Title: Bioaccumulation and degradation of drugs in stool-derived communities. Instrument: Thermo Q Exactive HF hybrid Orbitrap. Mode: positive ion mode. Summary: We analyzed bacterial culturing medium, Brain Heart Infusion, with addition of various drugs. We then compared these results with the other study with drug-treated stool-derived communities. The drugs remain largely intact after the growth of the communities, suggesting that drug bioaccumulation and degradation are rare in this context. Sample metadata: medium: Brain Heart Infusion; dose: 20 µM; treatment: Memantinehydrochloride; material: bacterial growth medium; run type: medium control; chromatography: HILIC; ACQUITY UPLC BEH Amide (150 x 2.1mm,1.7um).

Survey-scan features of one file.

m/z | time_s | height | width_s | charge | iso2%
162.091 | 25 | 5.3e5 | 1 | - | -
141.091 | 25 | 4.3e5 | 4 | - | -
168.066 | 25 | 4.0e5 | 3 | - | -
200.165 | 25 | 3.8e5 | 8 | - | -
107.086 | 25 | 3.5e5 | 2 | - | -
193.170 | 25 | 4.5e6 | 1 | - | -
181.134 | 25 | 4.1e6 | 2 | - | -
227.175 | 25 | 3.7e6 | 2 | - | -
111.020 | 25 | 3.3e6 | 6 | - | -
210.113 | 25 | 3.2e6 | 6 | 1 | -
138.091 | 25 | 3.1e6 | 2 | - | -
207.186 | 25 | 3.0e6 | 1 | - | -
430.201 | 25 | 2.7e6 | 2 | - | -
181.988 | 25 | 2.5e6 | 7 | - | -
368.127 | 25 | 2.4e6 | 2 | - | -
393.122 | 25 | 2.4e6 | 2 | - | -
170.118 | 25 | 2.1e6 | 2 | - | -
135.102 | 25 | 2.1e6 | 2 | - | -
138.055 | 25 | 2.0e6 | 7 | - | -
95.061 | 25 | 2.0e6 | 1 | - | -
184.133 | 25 | 1.9e6 | 1 | - | -
422.348 | 25 | 1.7e6 | 1 | - | -
120.045 | 25 | 1.6e6 | 4 | - | -
195.149 | 25 | 1.6e6 | 2 | - | -
218.118 | 25 | 1.5e6 | 1 | - | -
274.274 | 25 | 1.4e6 | 1 | - | -
102.092 | 25 | 1.4e6 | 2 | - | -
230.117 | 25 | 1.3e6 | 2 | - | -
97.065 | 25 | 1.3e6 | 2 | - | -
182.118 | 25 | 1.3e6 | 5 | - | -
219.113 | 25 | 1.2e6 | 2 | - | -
140.071 | 25 | 1.2e6 | 2 | - | -
130.159 | 25 | 1.2e6 | 1 | - | -
169.977 | 25 | 1.2e6 | 6 | - | -
253.155 | 25 | 1.2e6 | 3 | - | -
242.284 | 25 | 1.2e6 | 1 | - | -
241.097 | 25 | 1.1e6 | 1 | - | -
194.118 | 25 | 1.1e6 | 3 | - | -
183.149 | 25 | 1.1e6 | 2 | - | -
182.976 | 25 | 1.0e6 | 7 | - | -
336.202 | 25 | 1.0e6 | 1 | - | -
215.118 | 25 | 1.0e6 | 2 | - | -
166.123 | 25 | 1.0e6 | 2 | - | -
152.107 | 25 | 1.0e6 | 3 | - | -
248.140 | 25 | 9.8e5 | 1 | - | -
201.102 | 25 | 9.8e5 | 1 | - | -
223.144 | 25 | 9.6e5 | 2 | - | -
350.100 | 25 | 9.4e5 | 2 | - | -
290.160 | 25 | 9.4e5 | 1 | - | -
343.223 | 25 | 9.3e5 | 1 | - | -
315.191 | 25 | 8.6e5 | 1 | - | -
224.128 | 25 | 8.4e5 | 3 | - | -
115.076 | 25 | 8.0e5 | 3 | - | -
198.113 | 25 | 7.9e5 | 2 | - | -
191.118 | 25 | 7.8e5 | 2 | - | -
242.139 | 25 | 7.7e5 | 2 | - | -
340.166 | 25 | 7.7e5 | 1 | - | -
305.219 | 25 | 7.6e5 | 1 | - | -
148.076 | 25 | 7.6e5 | 2 | - | -
174.091 | 25 | 7.2e5 | 2 | - | -
95.086 | 25 | 7.1e5 | 3 | - | -
109.522 | 25 | 7.1e5 | 2 | - | -
193.097 | 25 | 7.1e5 | 5 | - | -
208.097 | 25 | 7.1e5 | 2 | - | -
221.129 | 25 | 6.9e5 | 2 | - | -
384.213 | 25 | 6.8e5 | 1 | - | -
183.102 | 25 | 6.6e5 | 2 | - | -
113.060 | 25 | 6.5e5 | 2 | - | -
271.202 | 25 | 6.5e5 | 1 | - | -
253.191 | 25 | 6.3e5 | 2 | - | -
203.118 | 25 | 6.3e5 | 3 | - | -
237.160 | 25 | 6.1e5 | 1 | - | -
172.133 | 25 | 5.9e5 | 4 | - | -
233.129 | 25 | 5.6e5 | 3 | - | -
208.133 | 25 | 5.5e5 | 3 | - | -
235.108 | 25 | 5.5e5 | 2 | - | -
320.171 | 25 | 5.4e5 | 1 | - | -
246.113 | 25 | 5.3e5 | 2 | - | -
205.097 | 25 | 5.3e5 | 2 | - | -
243.113 | 25 | 5.2e5 | 1 | - | -
169.086 | 25 | 5.1e5 | 2 | - | -
101.060 | 25 | 5.0e5 | 2 | - | -
190.071 | 25 | 4.9e5 | 2 | - | -
257.129 | 25 | 4.9e5 | 3 | - | -
259.144 | 25 | 4.9e5 | 2 | - | -
99.044 | 25 | 4.8e5 | 2 | - | -
236.139 | 25 | 4.7e5 | 3 | - | -
250.155 | 25 | 4.6e5 | 3 | - | -
187.087 | 25 | 4.4e5 | 1 | - | -
206.118 | 25 | 4.2e5 | 4 | - | -
235.144 | 25 | 4.2e5 | 3 | - | -
229.144 | 25 | 4.1e5 | 2 | - | -
142.123 | 25 | 3.9e5 | 9 | - | -
163.991 | 25 | 3.9e5 | 2 | - | -
80.050 | 25 | 3.6e5 | 3 | - | -
128.107 | 25 | 3.5e5 | 10 | - | -
231.113 | 26 | 4.2e6 | 2 | - | -
89.507 | 26 | 3.9e6 | 2 | - | -
326.920 | 26 | 3.1e6 | 2 | - | -
213.160 | 26 | 3.0e6 | 1 | - | -
110.522 | 26 | 2.7e6 | 2 | - | -
116.144 | 26 | 2.7e6 | 2 | - | -
224.012 | 26 | 2.5e6 | 6 | - | -
193.134 | 26 | 2.1e6 | 2 | - | -
207.113 | 26 | 2.0e6 | 2 | - | -
359.819 | 26 | 2.0e6 | 2 | - | -
179.118 | 26 | 1.9e6 | 2 | - | -
354.111 | 26 | 1.8e6 | 2 | - | -
178.086 | 26 | 1.7e6 | 2 | - | -
261.160 | 26 | 1.7e6 | 1 | 1 | -
285.894 | 26 | 1.7e6 | 2 | - | -
166.098 | 26 | 1.5e6 | 3 | - | -
168.102 | 26 | 1.5e6 | 7 | - | -
356.255 | 26 | 1.4e6 | 1 | - | -
112.018 | 26 | 1.4e6 | 3 | - | -
433.819 | 26 | 1.4e6 | 2 | - | -
342.181 | 26 | 1.4e6 | 2 | - | -
453.307 | 26 | 1.4e6 | 2 | - | -
196.097 | 26 | 1.3e6 | 8 | - | -
122.072 | 26 | 1.3e6 | 2 | - | -
196.133 | 26 | 1.2e6 | 2 | - | -
405.824 | 26 | 1.2e6 | 2 | - | -
209.129 | 26 | 1.2e6 | 9 | - | -
247.144 | 26 | 1.2e6 | 2 | - | -
88.076 | 26 | 1.1e6 | 4 | - | -
202.144 | 26 | 1.1e6 | 1 | - | -
246.862 | 26 | 1.1e6 | 3 | - | -
327.918 | 26 | 1.1e6 | 3 | - | -
311.069 | 26 | 1.0e6 | 2 | - | -
65.006 | 26 | 9.7e5 | 3 | - | -
332.911 | 26 | 9.3e5 | 2 | - | -
418.234 | 26 | 9.2e5 | 1 | - | -
219.174 | 26 | 8.6e5 | 1 | - | -
83.061 | 26 | 8.4e5 | 2 | - | -
173.092 | 26 | 8.2e5 | 1 | - | -
175.087 | 26 | 7.7e5 | 2 | - | -
190.086 | 26 | 7.7e5 | 2 | - | -
505.749 | 26 | 7.2e5 | 2 | - | -
361.085 | 26 | 7.1e5 | 2 | - | -
303.904 | 26 | 6.8e5 | 3 | - | -
286.892 | 26 | 6.6e5 | 2 | - | -
177.102 | 26 | 6.0e5 | 7 | - | -
283.165 | 26 | 5.9e5 | 2 | - | -
179.082 | 26 | 5.6e5 | 1 | - | -
252.171 | 26 | 5.5e5 | 2 | - | -
205.017 | 26 | 5.4e5 | 2 | - | -
364.798 | 26 | 4.9e5 | 2 | - | -
124.039 | 26 | 4.7e5 | 5 | - | -
343.058 | 26 | 4.4e5 | 4 | - | -
225.160 | 26 | 4.3e5 | 4 | - | -
249.124 | 26 | 4.3e5 | 3 | - | -
141.066 | 26 | 4.0e5 | 3 | - | -
206.081 | 26 | 3.9e5 | 6 | - | -
218.102 | 26 | 3.9e5 | 2 | - | -
164.071 | 26 | 2.6e6 | 7 | - | -
158.081 | 26 | 1.7e6 | 8 | - | -
301.212 | 26 | 1.2e6 | 2 | - | -
120.081 | 26 | 1.1e6 | 13 | - | -
136.076 | 26 | 9.7e5 | 5 | - | -
532.010 | 26 | 9.3e5 | 2 | - | -
61.281 | 26 | 7.2e5 | 2 | - | -
326.047 | 26 | 4.3e5 | 5 | - | -
386.080 | 27 | 3.5e6 | 4 | 1 | -
183.113 | 27 | 3.5e6 | 7 | - | -
370.052 | 27 | 2.4e6 | 3 | - | -
130.086 | 27 | 1.1e6 | 11 | - | -
311.197 | 27 | 1.0e6 | 2 | - | -
186.113 | 27 | 8.8e5 | 5 | - | -
169.061 | 27 | 8.0e5 | 2 | - | -
146.081 | 27 | 7.9e5 | 3 | - | -
230.140 | 27 | 7.1e5 | 4 | - | -
427.106 | 27 | 7.1e5 | 3 | - | -
126.055 | 27 | 5.8e5 | 7 | - | -
267.111 | 27 | 4.5e5 | 4 | - | -
515.982 | 27 | 3.5e5 | 3 | - | -
192.113 | 27 | 9.1e5 | 7 | - | -
306.121 | 27 | 6.7e5 | 2 | - | -
127.087 | 27 | 6.4e5 | 4 | - | -
160.076 | 27 | 6.2e5 | 5 | - | -
107.053 | 27 | 5.9e5 | 6 | - | -
187.108 | 27 | 4.2e5 | 8 | - | -
149.023 | 27 | 3.6e5 | 7 | - | -
133.076 | 27 | 1.5e6 | 2 | - | -
108.081 | 27 | 1.5e6 | 2 | - | -
300.171 | 27 | 6.6e5 | 3 | - | -
174.076 | 27 | 3.4e5 | 6 | - | -
122.097 | 28 | 4.3e6 | 3 | 1 | -
220.145 | 28 | 3.0e6 | 3 | 1 | -
188.093 | 28 | 2.0e6 | 4 | - | -
124.076 | 28 | 1.9e6 | 4 | - | -
188.074 | 28 | 1.8e6 | 6 | - | -
151.087 | 28 | 1.7e6 | 8 | - | -
140.107 | 28 | 1.1e6 | 2 | - | -
201.991 | 28 | 9.3e5 | 4 | - | -
427.062 | 28 | 6.8e5 | 2 | - | -
318.887 | 28 | 6.0e5 | 4 | - | -
268.051 | 28 | 5.7e5 | 3 | - | -
358.176 | 28 | 5.7e5 | 4 | - | -
286.155 | 28 | 5.3e5 | 4 | - | -
64.016 | 28 | 5.0e5 | 5 | - | -
155.118 | 28 | 4.2e5 | 7 | - | -
360.023 | 28 | 4.0e5 | 3 | - | -
410.171 | 28 | 4.0e5 | 4 | - | -
383.930 | 28 | 3.7e5 | 4 | - | -
162.066 | 28 | 4.6e6 | 6 | 1 | -
128.071 | 28 | 2.7e6 | 8 | - | -
385.926 | 28 | 2.4e6 | 3 | - | -
61.040 | 28 | 1.3e6 | 8 | - | -
379.106 | 28 | 1.1e6 | 4 | - | -
336.085 | 28 | 5.5e5 | 4 | - | -
379.963 | 28 | 4.7e5 | 2 | - | -
341.924 | 28 | 4.3e5 | 11 | - | -
182.129 | 28 | 3.5e5 | 6 | - | -
70.066 | 28 | 3.5e5 | 6 | - | -
387.926 | 28 | 3.4e5 | 2 | - | -
157.097 | 28 | 3.3e5 | 4 | - | -
86.097 | 28 | 3.7e6 | 12 | - | -
281.022 | 28 | 3.4e6 | 5 | 1 | 13
239.995 | 28 | 3.3e6 | 4 | 1 | 11
90.055 | 28 | 2.7e6 | 20 | - | -
255.076 | 28 | 2.5e6 | 2 | - | -
194.154 | 28 | 1.7e6 | 17 | 1 | -
233.103 | 28 | 1.6e6 | 6 | - | -
192.102 | 28 | 1.1e6 | 9 | - | -
201.123 | 28 | 9.4e5 | 3 | - | -
317.207 | 28 | 8.8e5 | 2 | - | -
198.124 | 28 | 8.5e5 | 4 | - | -
120.066 | 28 | 6.1e5 | 13 | - | -
158.154 | 28 | 5.2e5 | 7 | - | -
147.092 | 28 | 5.1e5 | 2 | - | -
338.342 | 28 | 4.6e5 | 7 | - | -
367.106 | 28 | 4.2e5 | 6 | - | -
74.061 | 28 | 3.9e5 | 7 | - | -
167.090 | 28 | 3.9e5 | 9 | - | -
258.006 | 28 | 3.6e5 | 4 | - | -
105.954 | 28 | 3.6e5 | 5 | - | -
106.050 | 28 | 3.5e5 | 5 | - | -
326.080 | 29 | 2.6e6 | 6 | 1 | -
315.192 | 29 | 1.5e6 | 2 | - | -
354.239 | 29 | 1.4e6 | 2 | 1 | -
228.123 | 29 | 1.3e6 | 3 | - | -
199.189 | 29 | 1.2e6 | 14 | - | -
230.175 | 29 | 8.8e5 | 2 | - | -
171.149 | 29 | 8.5e5 | 14 | - | -
384.347 | 29 | 7.0e5 | 7 | - | -
239.011 | 29 | 6.3e5 | 4 | - | -
276.123 | 29 | 4.9e5 | 2 | - | -
537.535 | 29 | 4.3e5 | 6 | - | -
218.154 | 29 | 4.0e5 | 6 | - | -
336.064 | 29 | 3.4e5 | 3 | - | -
121.076 | 29 | 1.9e6 | 5 | - | -
194.129 | 29 | 1.3e6 | 6 | - | -
327.191 | 29 | 1.1e6 | 3 | - | -
442.983 | 29 | 6.4e5 | 3 | - | -
301.176 | 30 | 1.9e6 | 2 | - | -
216.159 | 30 | 1.1e6 | 2 | - | -
170.081 | 30 | 7.6e5 | 8 | - | -
342.931 | 30 | 6.2e5 | 2 | - | -
114.055 | 30 | 4.7e6 | 2 | - | -
155.974 | 30 | 2.0e6 | 2 | - | -
215.085 | 30 | 1.3e6 | 6 | - | -
340.223 | 30 | 1.3e6 | 2 | - | -
303.043 | 30 | 1.1e6 | 3 | - | -
297.053 | 30 | 9.3e5 | 4 | - | -
264.159 | 30 | 8.0e5 | 3 | - | -
407.947 | 30 | 6.9e5 | 4 | - | -
156.066 | 30 | 5.6e5 | 5 | - | -
301.905 | 30 | 5.2e5 | 2 | - | -
214.144 | 30 | 5.1e5 | 3 | - | -
173.985 | 30 | 4.7e5 | 2 | - | -
262.108 | 30 | 4.4e5 | 4 | - | -
246.113 | 30 | 4.2e5 | 2 | - | -
341.207 | 30 | 4.0e5 | 2 | - | -
269.150 | 30 | 3.6e5 | 8 | - | -
109.023 | 30 | 8.5e5 | 5 | - | -
214.107 | 30 | 6.4e5 | 5 | - | -
92.037 | 30 | 4.0e5 | 11 | - | -
305.186 | 30 | 3.9e5 | 4 | - | -
111.020 | 31 | 1.7e6 | 4 | - | -
231.117 | 31 | 1.5e6 | 7 | - | -
89.507 | 31 | 1.2e6 | 5 | - | -
287.160 | 31 | 6.5e5 | 4 | - | -
97.515 | 31 | 5.3e5 | 3 | - | -
156.138 | 31 | 4.4e5 | 3 | - | -
309.087 | 31 | 4.6e6 | 2 | 1 | -
185.128 | 31 | 1.7e6 | 5 | 1 | -
98.060 | 31 | 1.0e6 | 6 | - | -
326.207 | 31 | 6.1e5 | 3 | - | -
99.014 | 31 | 3.8e5 | 2 | - | -
257.186 | 32 | 4.0e6 | 4 | 1 | -
284.139 | 32 | 3.9e6 | 4 | - | -
356.255 | 32 | 3.7e6 | 3 | 1 | -
144.102 | 32 | 2.4e6 | 5 | - | -
271.202 | 32 | 2.2e6 | 3 | 1 | -
166.098 | 32 | 1.2e6 | 3 | - | -
239.139 | 32 | 1.2e6 | 4 | - | -
172.097 | 32 | 1.2e6 | 5 | - | -
158.118 | 32 | 9.1e5 | 7 | - | -
343.223 | 32 | 7.6e5 | 2 | - | -
390.239 | 32 | 6.9e5 | 3 | - | -
324.192 | 32 | 6.8e5 | 3 | - | -
291.170 | 32 | 6.7e5 | 4 | - | -
265.155 | 32 | 5.5e5 | 3 | - | -
289.176 | 32 | 4.5e5 | 4 | - | -
373.962 | 32 | 4.4e5 | 2 | - | -
163.087 | 32 | 3.6e5 | 8 | - | -
285.144 | 32 | 2.2e6 | 3 | - | -
188.128 | 32 | 2.1e6 | 3 | - | -
116.071 | 32 | 1.6e6 | 13 | - | -
275.139 | 32 | 1.2e6 | 4 | 1 | -
452.183 | 32 | 1.2e6 | 2 | - | -
398.229 | 32 | 1.0e6 | 2 | - | -
110.522 | 32 | 8.9e5 | 4 | - | -
299.160 | 32 | 8.4e5 | 3 | - | -
310.048 | 32 | 8.2e5 | 2 | - | -
312.064 | 32 | 7.8e5 | 2 | - | -
112.018 | 32 | 7.6e5 | 4 | - | -
212.128 | 32 | 6.4e5 | 4 | - | -
279.170 | 32 | 5.5e5 | 2 | - | -
410.229 | 32 | 5.3e5 | 3 | - | -
303.010 | 32 | 4.5e5 | 2 | - | -
335.197 | 32 | 4.4e5 | 4 | - | -
313.176 | 32 | 3.8e5 | 5 | - | -
321.181 | 32 | 3.6e5 | 4 | - | -
169.097 | 32 | 2.9e6 | 2 | - | -
169.061 | 32 | 2.1e6 | 2 | - | -
236.128 | 32 | 1.9e6 | 3 | 1 | -
152.034 | 32 | 1.9e6 | 2 | - | -
227.011 | 32 | 1.4e6 | 2 | - | -
342.239 | 32 | 1.1e6 | 3 | - | -
243.170 | 32 | 1.1e6 | 3 | - | -
171.113 | 32 | 8.7e5 | 2 | - | -
273.144 | 32 | 5.6e5 | 3 | - | -
223.108 | 32 | 4.8e5 | 3 | - | -
289.158 | 32 | 3.8e5 | 2 | - | -
280.127 | 32 | 3.4e5 | 7 | - | -
384.213 | 33 | 4.7e6 | 4 | 1 | -
167.082 | 33 | 2.1e6 | 3 | - | -
301.212 | 33 | 2.1e6 | 2 | - | -
230.139 | 33 | 1.7e6 | 3 | - | -
402.075 | 33 | 1.0e6 | 2 | - | -
116.082 | 33 | 9.4e5 | 2 | - | -
398.265 | 33 | 9.3e5 | 2 | - | -
225.123 | 33 | 6.7e5 | 6 | - | -
300.134 | 33 | 6.3e5 | 3 | - | -
200.092 | 33 | 6.1e5 | 4 | - | -
285.124 | 33 | 3.6e5 | 2 | - | -
217.977 | 33 | 3.4e6 | 2 | - | -
175.983 | 33 | 3.2e6 | 6 | - | -
196.957 | 33 | 3.1e6 | 4 | - | -
319.186 | 33 | 2.5e6 | 5 | - | -
97.040 | 33 | 2.2e6 | 3 | - | -
453.307 | 33 | 2.0e6 | 4 | - | -
199.144 | 33 | 1.5e6 | 2 | - | -
198.113 | 33 | 9.4e5 | 2 | - | -
258.145 | 33 | 9.1e5 | 2 | - | -
300.202 | 33 | 8.9e5 | 2 | - | -
126.091 | 33 | 8.6e5 | 8 | - | -
218.976 | 33 | 7.7e5 | 1 | - | -
487.292 | 33 | 6.0e5 | 3 | - | -
256.175 | 33 | 5.6e5 | 2 | - | -
224.092 | 33 | 4.4e5 | 3 | - | -
303.170 | 33 | 4.4e5 | 2 | - | -
174.112 | 33 | 3.6e5 | 2 | - | -
252.123 | 34 | 4.7e6 | 4 | - | -
287.197 | 34 | 4.6e6 | 3 | - | -
147.007 | 34 | 3.9e6 | 1 | - | -
158.063 | 34 | 2.2e6 | 6 | - | -
273.181 | 34 | 2.1e6 | 8 | - | -
365.903 | 34 | 3.1e6 | 3 | - | -
324.876 | 34 | 2.0e6 | 3 | - | -
134.956 | 34 | 1.8e6 | 4 | - | -
221.973 | 35 | 3.0e6 | 4 | - | -
111.064 | 35 | 2.5e6 | 8 | - | -
212.092 | 35 | 2.0e6 | 4 | - | -
278.015 | 35 | 1.2e6 | 2 | - | -
145.986 | 35 | 4.2e6 | 5 | - | -
223.968 | 35 | 1.3e6 | 3 | - | -
402.890 | 35 | 4.5e6 | 4 | - | -
260.956 | 35 | 2.3e6 | 4 | - | -
153.993 | 35 | 1.8e6 | 2 | - | -
183.995 | 35 | 1.5e6 | 3 | - | -
64.239 | 35 | 1.2e6 | 2 | - | -
373.007 | 36 | 3.2e6 | 2 | - | -
165.501 | 36 | 2.4e6 | 4 | - | -
62.990 | 36 | 3.7e6 | 4 | - | -
63.007 | 36 | 2.9e6 | 5 | - | -
83.017 | 36 | 2.4e6 | 3 | - | -
255.963 | 36 | 2.2e6 | 7 | - | -
156.485 | 36 | 1.5e6 | 3 | - | -
274.184 | 37 | 1.4e6 | 7 | - | -
62.019 | 37 | 3.8e6 | 7 | - | -
139.087 | 37 | 1.2e6 | 3 | - | -
65.994 | 38 | 2.5e6 | 6 | - | -
181.097 | 38 | 2.4e6 | 3 | - | -
204.123 | 38 | 2.2e6 | 3 | - | -
168.102 | 38 | 1.6e6 | 2 | - | -
292.103 | 38 | 1.4e6 | 5 | - | -
124.076 | 39 | 4.3e6 | 5 | - | -
115.050 | 39 | 3.4e6 | 3 | - | -
